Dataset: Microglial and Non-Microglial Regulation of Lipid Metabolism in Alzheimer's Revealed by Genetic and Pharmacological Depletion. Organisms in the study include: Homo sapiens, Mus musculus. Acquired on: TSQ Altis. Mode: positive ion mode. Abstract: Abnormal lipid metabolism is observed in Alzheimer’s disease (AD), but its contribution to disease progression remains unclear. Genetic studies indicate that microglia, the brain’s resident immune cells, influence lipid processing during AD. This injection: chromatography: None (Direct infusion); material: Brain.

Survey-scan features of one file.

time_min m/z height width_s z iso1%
5.83 715.8 2.4e5 14 - -
5.83 958.2 2.4e5 22 - -
5.83 964.0 1.9e5 11 - -
5.83 987.0 1.6e5 22 - -
5.85 876.2 2.8e5 6 - -
5.85 882.2 2.8e5 15 - -
5.85 632.8 2.5e5 17 - -
5.85 650.7 2.1e5 10 - -
5.86 710.2 2.9e5 5 - -
5.86 649.5 2.8e5 36 - -
5.86 728.6 2.7e5 21 - -
5.86 627.5 2.7e5 76 - -
5.86 940.3 2.6e5 9 - -
5.86 926.7 2.5e5 46 - -
5.86 602.8 2.5e5 30 - -
5.86 867.1 2.1e5 11 - -
5.87 631.0 3.1e5 13 - -
5.87 674.5 2.8e5 23 - -
5.87 894.1 2.8e5 12 1 51
5.87 626.7 2.7e5 8 - -
5.87 622.4 2.7e5 10 - -
5.87 677.2 2.6e5 10 - -
5.87 936.1 2.2e5 3 - -
5.87 720.9 2.0e5 12 - -
5.89 724.9 3.0e5 7 - -
5.89 668.2 2.8e5 26 - -
5.89 704.7 2.5e5 39 - -
5.89 869.0 2.4e5 22 - -
5.90 688.5 3.1e5 53 - -
5.90 873.7 2.9e5 21 - -
5.90 928.2 2.8e5 13 - -
5.90 608.2 2.6e5 45 - -
5.90 749.0 2.5e5 11 - -
5.90 941.2 2.4e5 10 - -
5.90 913.8 2.2e5 16 - -
5.90 950.3 2.2e5 13 - -
5.91 604.5 3.1e5 29 - -
5.91 609.1 2.9e5 18 - -
5.91 936.5 2.8e5 18 - -
5.91 870.0 2.7e5 4 - -
5.91 647.3 2.4e5 10 - -
5.91 659.1 2.2e5 14 - -
5.91 716.2 2.1e5 24 - -
5.93 621.5 2.8e5 14 - -
5.93 954.4 2.8e5 309 - -
5.93 659.5 2.7e5 14 - -
5.93 924.5 2.7e5 55 - -
5.93 863.0 2.5e5 8 - -
5.93 665.7 2.5e5 29 - -
5.93 966.1 2.3e5 8 - -
5.93 990.9 1.6e5 10 - -
5.94 709.5 3.1e5 52 - -
5.94 714.1 2.9e5 19 - -
5.94 745.5 2.9e5 6 - -
5.94 617.6 2.8e5 11 - -
5.94 721.2 2.8e5 9 - -
5.94 925.4 2.6e5 54 - -
5.94 729.2 2.4e5 7 - -
5.94 953.7 2.2e5 4 - -
5.94 715.0 2.2e5 21 - -
5.94 990.3 2.2e5 11 - -
5.95 899.8 2.9e5 7 - -
5.95 968.2 2.7e5 10 - -
5.95 676.9 2.6e5 10 - -
5.95 929.0 2.5e5 13 - -
5.95 655.4 2.5e5 53 - -
5.95 650.1 2.4e5 3 - -
5.95 941.9 2.2e5 14 - -
5.95 984.8 2.1e5 7 - -
5.95 924.9 2.1e5 10 - -
5.95 678.0 2.0e5 18 - -
5.97 882.6 3.0e5 19 - -
5.97 630.4 2.4e5 22 - -
5.97 970.1 2.4e5 8 - -
5.97 980.7 2.4e5 12 - -
5.97 913.1 2.3e5 9 - -
5.97 905.9 2.3e5 11 - -
5.97 998.3 2.1e5 14 - -
5.97 673.5 2.0e5 12 - -
5.98 615.0 3.0e5 11 - -
5.98 643.4 2.6e5 38 - -
5.98 662.2 2.6e5 11 - -
5.98 982.1 2.5e5 14 - -
5.98 615.9 2.4e5 14 - -
5.98 935.9 2.1e5 6 - -
5.98 719.3 2.0e5 4 - -
5.99 621.0 2.7e5 39 - -
5.99 744.2 2.7e5 6 - -
5.99 938.9 2.4e5 18 - -
5.99 656.2 2.3e5 4 - -
6.01 915.9 2.9e5 5 - -
6.01 638.1 2.8e5 9 - -
6.01 717.6 2.8e5 40 - -
6.01 631.9 2.6e5 3 - -
6.01 777.9 2.5e5 7 - -
6.01 992.1 2.2e5 3 - -
6.01 990.5 2.2e5 23 - -
6.01 983.7 2.0e5 13 - -
6.02 861.9 3.1e5 5 - -
6.02 925.8 2.5e5 6 - -
